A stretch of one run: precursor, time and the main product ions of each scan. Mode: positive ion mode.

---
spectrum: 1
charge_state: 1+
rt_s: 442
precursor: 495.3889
mzs: [83.086,85.102,87.045,89.060,97.102,99.117,107.071,111.117,113.133,117.091,131.070,133.086,155.010,169.195,173.021,177.112,213.221,221.138,239.149,257.247,283.175,301.274,327.201,341.305,375.250,435.271,451.364,495.390]
intensities: [234,1712,386,9999,583,386,155,438,287,594,181,7387,344,332,155,2517,358,410,303,1028,323,698,1232,352,195,394,221,1843]

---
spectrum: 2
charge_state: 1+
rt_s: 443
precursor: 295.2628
mzs: [79.055,81.034,81.070,83.086,87.045,91.055,93.070,95.086,97.102,105.070,107.086,109.101,111.117,113.060,119.086,121.101,123.117,133.101,135.117,137.132,147.117,149.132,161.132,177.164,259.241,277.216,277.250,295.263]
intensities: [292,360,1000,595,1390,279,592,1170,522,238,446,857,88,879,326,731,325,484,529,114,361,275,326,129,243,554,664,9999]

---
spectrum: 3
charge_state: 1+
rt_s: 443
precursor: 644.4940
mzs: [85.102,87.044,89.060,97.102,99.117,111.117,113.133,117.091,131.070,133.086,161.117,169.195,175.096,177.112,213.221,221.138,257.247,265.164,283.175,301.273,309.189,327.202,353.217,447.293,459.279,583.441,627.467,644.494]
intensities: [1460,1042,9999,505,384,478,276,1152,485,7817,399,343,296,3479,362,989,2054,399,455,1427,309,237,219,296,867,371,5165,7514]

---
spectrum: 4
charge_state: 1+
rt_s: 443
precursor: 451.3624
mzs: [83.086,85.102,87.045,89.060,97.102,98.985,99.117,107.071,111.117,113.133,117.091,131.070,133.086,151.097,169.195,177.112,195.123,213.222,221.138,227.200,239.149,257.247,283.175,301.274,363.311,407.335,447.347,451.363]
intensities: [172,1905,262,9999,508,264,472,236,404,279,333,134,6952,130,367,2392,323,264,229,185,335,1126,1918,477,195,221,143,2607]

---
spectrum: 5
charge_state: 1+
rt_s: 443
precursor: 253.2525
mzs: [81.070,83.086,85.102,95.086,97.102,99.081,109.101,111.117,121.102,123.117,125.132,133.101,135.117,137.096,137.132,141.127,147.116,151.148,155.143,161.133,165.164,169.158,193.194,217.194,225.223,235.205,235.242,253.252]
intensities: [5068,1931,265,4445,2641,259,3481,1421,202,4494,583,305,335,251,1439,9999,537,596,252,217,295,720,224,560,186,237,1725,8139]

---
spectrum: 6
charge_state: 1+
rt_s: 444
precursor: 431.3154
mzs: [85.065,113.060,143.106,161.133,201.163,227.200,253.195,271.205,283.241,355.263,395.295,413.305,431.316]
intensities: [242,337,175,395,113,133,915,9999,132,1167,242,5678,5507]

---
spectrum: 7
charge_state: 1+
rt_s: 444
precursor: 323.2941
mzs: [79.055,81.070,83.086,87.045,93.070,95.086,97.102,101.060,107.086,109.101,111.117,113.060,119.086,121.101,123.117,133.101,135.117,137.132,147.117,149.132,151.148,161.132,175.148,191.179,205.195,287.273,305.283,323.294]
intensities: [531,2644,1352,2505,807,3103,1717,477,1048,2263,782,626,569,2793,1286,982,2091,651,735,1114,532,781,680,457,699,2193,1802,9999]

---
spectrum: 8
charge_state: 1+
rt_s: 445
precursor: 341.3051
mzs: [79.055,81.070,83.086,87.045,91.055,93.070,95.086,97.102,107.086,109.101,111.117,113.060,119.086,121.101,123.117,133.101,135.117,137.132,147.117,149.132,161.132,175.148,191.180,205.195,287.273,305.284,323.295,341.302]
intensities: [1387,5620,2900,3455,895,1935,6447,3079,2372,4384,1289,919,1493,5452,2447,1827,4205,1207,1667,2121,1884,1356,999,979,4018,3700,9999,1517]

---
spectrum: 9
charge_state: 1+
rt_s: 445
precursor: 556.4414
mzs: [85.102,87.044,89.060,97.101,99.117,111.117,113.133,117.091,131.070,133.086,161.117,169.195,177.112,213.220,221.138,227.200,255.231,256.235,257.247,265.163,283.174,301.273,327.200,371.227,451.360,495.388,539.415,556.441]
intensities: [1421,531,9999,427,469,454,288,884,319,7909,311,341,3608,343,962,253,375,200,2232,284,438,1283,392,1428,280,277,7690,4885]

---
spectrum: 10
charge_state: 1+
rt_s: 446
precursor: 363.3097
mzs: [83.086,85.102,89.060,97.102,99.117,107.071,111.117,113.133,117.091,133.086,151.096,169.195,177.112,195.123,213.223,257.247,319.288,363.315]
intensities: [138,1474,9999,358,293,960,284,225,160,5185,865,212,1484,5209,121,502,137,5307]

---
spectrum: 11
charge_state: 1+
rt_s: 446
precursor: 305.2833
mzs: [81.070,83.086,91.055,93.070,95.086,97.102,105.070,107.086,109.101,111.117,119.086,121.101,123.117,133.101,135.117,137.133,147.117,149.132,151.148,161.132,163.148,175.148,177.164,189.163,191.180,205.195,287.273,305.283]
intensities: [2051,607,333,779,2401,741,558,665,1672,440,452,2149,996,998,2020,677,845,911,471,819,568,933,402,428,645,749,4707,9999]

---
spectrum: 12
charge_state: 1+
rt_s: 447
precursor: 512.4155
mzs: [85.102,87.045,89.060,97.101,99.117,111.117,113.133,117.091,131.070,133.086,161.116,169.195,177.112,213.221,221.138,239.148,255.231,256.236,257.247,283.175,301.273,327.201,407.335,451.363,495.389,512.414]
intensities: [1378,380,9223,476,329,371,208,1118,107,7455,104,403,3200,270,704,236,1334,603,1730,480,1468,2230,371,352,9999,3530]

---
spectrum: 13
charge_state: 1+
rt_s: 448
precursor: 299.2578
mzs: [81.070,83.086,95.086,97.102,107.086,109.101,111.117,119.086,121.101,123.117,125.133,133.101,141.127,147.117,149.133,155.143,161.132,165.127,175.148,179.143,179.179,193.159,235.241,245.226,253.253,263.237,281.247,299.258]
intensities: [3838,4499,3383,5595,1254,3432,3388,961,1507,2693,1442,1615,4646,1311,984,1193,1319,1507,1152,1282,1039,1027,1233,5576,2052,5781,3261,9999]

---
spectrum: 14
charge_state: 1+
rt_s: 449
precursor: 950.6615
mzs: [87.045,89.060,117.091,131.070,133.086,175.097,177.112,255.232,299.258,387.310,933.634,950.661]
intensities: [336,1820,127,161,1571,102,579,9999,212,211,509,2499]

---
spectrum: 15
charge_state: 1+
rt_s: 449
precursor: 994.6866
mzs: [87.045,89.060,117.091,131.070,133.086,175.096,177.112,255.232,299.258,387.310,977.659,994.688]
intensities: [375,1846,139,168,1644,112,573,9999,255,212,525,2627]

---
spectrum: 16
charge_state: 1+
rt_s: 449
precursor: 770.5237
mzs: [81.070,87.044,89.060,95.086,109.101,133.086,177.112,183.102,185.117,201.112,221.137,227.200,245.138,289.164,325.275,333.190,359.279,377.219,427.305,471.331,515.357,559.387,770.526]
intensities: [226,323,1063,298,120,857,330,282,206,4497,118,9999,718,523,193,224,119,113,122,126,118,101,4321]

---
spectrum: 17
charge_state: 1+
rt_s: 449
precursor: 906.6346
mzs: [87.045,89.060,117.091,131.070,133.086,177.112,221.138,255.232,299.258,343.284,387.310,889.608,906.635]
intensities: [288,1728,124,124,1604,651,154,9999,291,120,250,649,2795]

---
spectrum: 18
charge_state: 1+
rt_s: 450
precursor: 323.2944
mzs: [79.055,81.070,83.086,87.045,93.070,95.086,97.102,101.060,107.086,109.101,111.117,113.060,119.085,121.101,123.117,133.101,135.117,137.133,147.116,149.132,151.148,161.132,175.148,191.180,205.195,287.273,305.283,323.294]
intensities: [584,2580,1451,2514,1013,3425,1717,514,947,2199,699,548,702,2780,1251,1061,2390,731,867,1152,554,824,617,487,542,2181,2116,9999]

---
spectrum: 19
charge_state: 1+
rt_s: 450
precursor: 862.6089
mzs: [87.044,89.060,117.091,133.086,177.112,221.138,255.231,299.258,387.310,845.582,862.608]
intensities: [232,1566,110,1498,511,110,9999,269,221,641,2391]

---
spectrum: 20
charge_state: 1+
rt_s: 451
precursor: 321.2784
mzs: [79.055,81.034,81.070,83.086,87.045,91.055,93.070,95.086,97.102,105.070,107.086,109.101,113.060,119.086,121.101,123.117,131.086,133.101,135.117,137.132,147.117,149.132,161.132,163.148,173.132,285.257,303.267,321.278]
intensities: [751,627,2693,825,1704,622,1175,3056,658,492,1051,1556,2016,677,1680,873,434,958,1037,457,496,616,406,433,384,487,801,9999]

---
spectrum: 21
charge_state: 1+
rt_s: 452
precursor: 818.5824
mzs: [87.045,89.060,133.086,177.112,221.138,255.231,299.258,387.310,801.556,818.582]
intensities: [199,1415,1384,515,125,9999,229,215,654,2080]

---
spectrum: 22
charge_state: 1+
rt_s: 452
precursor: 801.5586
mzs: [87.045,89.060,133.086,177.112,221.138,255.232,299.258,387.311,801.559]
intensities: [195,1428,1362,504,110,9999,241,166,139]

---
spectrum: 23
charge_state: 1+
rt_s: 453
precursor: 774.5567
mzs: [87.045,89.060,133.086,177.112,221.138,255.231,299.258,387.310,757.529,774.556]
intensities: [128,1404,1311,520,118,9999,229,228,728,2156]

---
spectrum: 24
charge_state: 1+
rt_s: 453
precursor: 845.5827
mzs: [87.045,89.060,117.091,131.070,133.086,177.112,221.138,255.232,299.258,387.309,845.591]
intensities: [275,1485,108,134,1383,539,119,9999,231,174,134]

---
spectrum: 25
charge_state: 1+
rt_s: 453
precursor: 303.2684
mzs: [81.034,81.070,83.086,91.055,93.070,95.086,97.102,105.070,107.086,109.101,119.086,121.065,121.101,123.081,123.117,131.086,133.101,135.117,145.101,147.117,149.132,159.117,161.132,173.132,187.148,189.164,285.257,303.267]
intensities: [1605,1034,742,482,525,1323,724,547,576,781,892,554,1575,548,542,586,1014,1138,814,712,569,640,524,641,516,507,2680,9999]

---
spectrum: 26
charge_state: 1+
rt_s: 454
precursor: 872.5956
mzs: [87.045,89.060,125.096,133.086,177.112,197.117,199.133,215.128,227.200,241.144,259.154,271.226,303.180,329.195,347.206,359.278,441.323,485.347,872.593]
intensities: [109,381,107,335,118,238,139,4309,9999,197,577,353,454,116,286,240,105,125,4465]

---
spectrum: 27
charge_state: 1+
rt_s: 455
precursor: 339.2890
mzs: [79.055,81.070,83.086,85.029,87.044,93.070,95.086,97.102,107.086,109.101,113.060,119.086,121.101,123.117,131.086,133.101,135.117,147.117,149.132,151.148,161.132,163.148,247.241,263.237,285.257,303.268,321.279,339.290]
intensities: [1401,4182,2356,1182,2018,1789,6039,2387,2096,3940,2986,1493,6210,2658,1196,2307,2990,1461,2101,1157,1234,1385,2795,1273,3835,6513,9999,2385]

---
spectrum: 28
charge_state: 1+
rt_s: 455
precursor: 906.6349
mzs: [87.044,89.060,117.091,131.070,133.086,171.137,172.141,175.096,177.112,255.232,299.258,387.310,889.609,906.634]
intensities: [330,1770,110,115,1686,340,121,115,630,9999,264,251,671,3186]

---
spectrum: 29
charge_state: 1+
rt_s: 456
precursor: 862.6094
mzs: [87.045,89.060,117.091,131.070,133.086,171.138,175.097,177.112,221.138,255.232,299.257,387.310,845.581,862.608]
intensities: [260,1636,115,116,1539,155,100,550,133,9999,254,220,731,2534]

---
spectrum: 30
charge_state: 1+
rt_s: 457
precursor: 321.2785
mzs: [79.055,81.034,81.070,83.086,87.045,91.055,93.070,95.086,97.102,105.070,107.086,109.102,113.060,119.086,121.101,123.117,131.086,133.101,135.117,137.133,145.101,147.117,149.132,161.132,163.148,285.257,303.268,321.278]
intensities: [580,442,2298,540,1553,406,842,2663,559,408,796,1103,1544,688,1473,788,380,849,929,428,327,578,542,437,411,485,828,9999]

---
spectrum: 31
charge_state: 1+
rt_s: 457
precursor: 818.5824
mzs: [87.045,89.060,133.086,177.112,221.138,255.232,299.257,387.311,801.557,818.582]
intensities: [194,1467,1297,529,130,9999,224,235,729,2334]

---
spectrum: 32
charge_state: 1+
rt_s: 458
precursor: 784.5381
mzs: [87.044,89.060,133.086,177.112,197.117,199.133,215.128,227.200,259.154,271.227,303.180,347.206,359.279,391.234,441.322,485.347,529.375,567.339,573.401,617.426,784.541]
intensities: [117,374,312,121,248,189,4553,9999,663,232,417,212,230,101,105,174,153,172,124,136,4338]

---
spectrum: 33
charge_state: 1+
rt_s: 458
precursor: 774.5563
mzs: [87.045,89.060,133.086,177.112,221.138,255.231,299.258,387.309,757.529,774.556]
intensities: [152,1300,1258,487,130,9999,186,201,823,2178]

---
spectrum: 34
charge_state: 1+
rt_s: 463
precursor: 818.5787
mzs: [87.045,89.060,117.091,131.070,133.086,171.138,172.141,175.096,177.112,221.138,255.231,299.258,387.311,721.507,801.555,818.582]
intensities: [284,1628,138,122,1550,555,276,106,536,143,9999,245,245,213,763,2693]

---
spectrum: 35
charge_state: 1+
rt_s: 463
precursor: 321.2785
mzs: [79.055,81.034,81.070,83.086,87.045,91.055,93.070,95.086,97.102,105.070,107.086,109.101,113.060,119.086,121.101,123.117,131.086,133.101,135.117,137.132,145.101,147.117,149.133,151.148,161.133,285.258,303.268,321.278]
intensities: [714,489,2466,676,1618,573,1045,2705,562,518,1071,1730,2009,643,1587,928,353,774,1070,358,376,596,560,361,387,612,851,9999]

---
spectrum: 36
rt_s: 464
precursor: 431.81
mzs: [81.071,83.086,85.102,87.045,89.060,95.086,97.102,109.094,109.102,123.118,133.086,151.075,159.118,161.133,171.139,177.112,227.201,253.196,255.232,255.258,256.236,271.205,355.262,355.407,413.302,414.306,415.256]
intensities: [268,208,170,327,4118,439,171,208,395,272,3503,1250,243,242,225,1276,903,366,9999,349,681,3176,283,189,2182,256,190]

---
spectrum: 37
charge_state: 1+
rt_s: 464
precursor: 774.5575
mzs: [87.045,89.060,133.086,171.138,172.141,177.112,221.138,255.232,299.257,387.310,757.530,774.556]
intensities: [223,1493,1330,621,296,558,126,9999,218,235,748,2315]

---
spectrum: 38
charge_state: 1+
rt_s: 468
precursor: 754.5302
mzs: [87.045,89.060,93.070,95.086,133.086,177.112,185.117,211.132,213.148,227.200,229.143,273.170,317.196,359.281,361.222,499.362,537.329,587.415,754.534]
intensities: [417,1016,191,186,873,376,194,105,178,9999,5190,421,369,181,177,371,265,113,4253]

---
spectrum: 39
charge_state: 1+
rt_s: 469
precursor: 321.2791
mzs: [79.055,81.034,81.071,83.086,87.045,91.055,93.070,95.086,97.102,105.070,107.086,109.101,113.060,119.086,121.101,123.117,131.086,133.101,135.117,137.132,145.101,147.117,149.132,151.148,247.242,285.257,303.266,321.278]
intensities: [442,462,2097,866,1632,516,970,2756,731,451,1004,1282,3276,478,1626,1083,404,798,954,521,429,622,460,493,429,602,897,9999]

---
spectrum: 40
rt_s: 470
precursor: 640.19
mzs: [80.055,85.102,87.045,89.060,102.068,117.091,124.081,131.071,133.086,134.089,146.093,155.099,171.138,177.112,199.125,215.164,221.138,255.231]
intensities: [223,188,478,2033,337,263,187,147,1622,109,133,139,9999,687,208,154,312,209]

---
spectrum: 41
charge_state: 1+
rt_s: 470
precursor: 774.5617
mzs: [80.055,87.045,89.060,117.091,131.071,133.086,171.138,175.096,177.112,221.138,227.201,255.232,299.257,387.310,397.347,757.530,774.557]
intensities: [107,471,2164,168,180,1980,169,100,720,296,196,9999,243,231,122,859,2424]

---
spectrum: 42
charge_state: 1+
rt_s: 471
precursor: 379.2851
mzs: [79.055,81.034,81.070,87.045,93.070,95.050,95.086,107.050,107.086,109.102,113.060,121.101,123.117,133.101,135.117,137.132,147.117,149.133,205.159,219.211,245.227,255.232,256.235,283.242,301.252,319.262,361.273,379.283]
intensities: [1422,5336,3823,2995,1811,4975,3547,1666,1606,1955,7675,4733,1918,1496,4231,1431,1351,1490,1838,8539,2151,1808,3335,2942,9999,1943,2575,2345]

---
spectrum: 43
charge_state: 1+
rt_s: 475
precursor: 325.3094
mzs: [79.055,81.070,83.086,84.018,87.045,93.071,95.086,97.065,97.102,101.060,107.086,109.102,111.117,121.101,123.117,125.133,135.117,137.133,149.133,151.149,163.149,193.196,207.212,223.264,235.124,289.289,307.301,325.310]
intensities: [878,7153,2363,338,7416,2226,6210,1463,3774,3764,2715,4008,1860,8529,3288,842,8598,889,2815,381,945,637,628,402,406,7367,2080,9999]

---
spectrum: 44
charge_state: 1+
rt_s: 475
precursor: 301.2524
mzs: [79.055,81.034,81.070,83.086,93.070,95.050,95.086,105.070,107.049,107.086,109.101,119.086,121.065,121.101,123.117,131.086,133.101,135.080,135.117,147.117,149.133,161.132,165.127,171.116,205.159,219.211,283.241,301.252]
intensities: [1398,9999,3852,1234,1499,8422,3715,976,3991,852,1798,1131,1357,2291,1317,1294,1429,1435,1588,852,734,751,1194,748,1959,922,1016,5200]

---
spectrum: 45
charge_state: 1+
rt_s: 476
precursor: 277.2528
mzs: [79.055,81.034,81.070,83.086,85.102,91.055,93.070,95.050,95.086,97.102,105.070,107.086,109.065,109.102,119.086,121.101,123.081,133.101,135.117,137.096,147.117,149.133,161.132,175.148,177.164,202.155,259.241,277.252]
intensities: [1062,5082,1999,448,512,1246,1014,357,2519,937,1374,458,249,1485,2934,1221,1215,2101,1052,2118,1573,301,997,299,379,262,1614,9999]

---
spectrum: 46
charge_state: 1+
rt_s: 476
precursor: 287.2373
mzs: [81.070,93.070,95.086,105.070,117.070,119.086,121.101,129.070,131.086,133.101,135.117,137.132,145.101,147.116,157.101,161.096,161.132,171.117,175.111,185.133,187.148,189.163,191.179,203.179,205.195,243.211,269.226,287.237]
intensities: [253,203,411,674,232,175,652,157,671,251,453,159,182,490,426,184,224,446,205,205,244,376,200,738,189,634,3952,9999]

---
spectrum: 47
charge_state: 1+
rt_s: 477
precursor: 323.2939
mzs: [79.055,81.070,83.086,85.101,87.045,91.055,93.070,95.086,97.102,101.060,107.086,109.102,111.117,113.060,119.086,121.101,123.117,133.101,135.117,137.133,147.117,149.132,151.148,161.133,175.148,287.273,305.284,323.294]
intensities: [479,2069,1234,384,3073,392,1003,2707,1305,474,1051,1965,633,523,449,2219,935,836,1786,575,609,784,396,584,402,1499,1442,9999]

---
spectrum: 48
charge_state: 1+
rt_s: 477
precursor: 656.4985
mzs: [87.045,89.060,117.091,133.086,177.112,221.137,227.200,255.232,269.247,283.263,313.273,401.327,639.466]
intensities: [216,1539,118,1406,579,193,149,608,9999,175,184,130,859]

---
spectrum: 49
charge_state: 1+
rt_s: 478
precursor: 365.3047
mzs: [79.055,81.070,83.086,91.054,93.070,95.086,97.102,105.070,107.086,109.101,119.086,121.101,123.117,133.101,135.117,137.132,147.117,149.133,161.132,163.148,175.148,177.164,189.164,191.179,205.195,287.273,305.283,365.306]
intensities: [1867,8876,2356,924,3005,9999,2688,1271,3095,6757,1344,8022,3054,1924,5122,1988,1568,2614,1841,1533,1606,900,1045,1611,1378,5092,7533,1780]

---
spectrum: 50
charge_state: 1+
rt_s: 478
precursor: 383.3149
mzs: [79.055,81.070,83.086,93.070,95.086,97.102,105.070,107.086,109.102,111.117,119.086,121.101,123.117,133.101,135.117,137.132,147.117,149.132,161.132,163.148,175.148,177.163,189.164,191.179,205.194,287.273,305.284,323.294]
intensities: [1587,8466,3078,3059,9701,2876,1327,2744,9086,1643,1836,9999,3056,2905,7685,1604,2145,2824,3049,1999,2903,1919,1664,1273,2320,6020,9809,2158]

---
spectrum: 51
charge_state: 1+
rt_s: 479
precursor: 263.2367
mzs: [81.070,83.086,93.070,95.086,97.101,105.070,107.086,109.101,119.086,121.101,123.117,133.101,135.117,137.132,147.117,149.133,151.148,161.132,163.148,165.164,175.148,177.164,179.179,189.164,203.180,219.211,245.226,263.237]
intensities: [1546,325,346,1877,272,295,397,1586,477,748,1031,680,638,507,630,777,306,545,629,836,636,226,570,392,219,256,4858,9999]

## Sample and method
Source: Homo sapiens
Acquired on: Q Exactive
Material: feces
Method: Q Exactive
Dataset: AMG SeedGrant
Tags: fecal, American gut, uk gut
Repository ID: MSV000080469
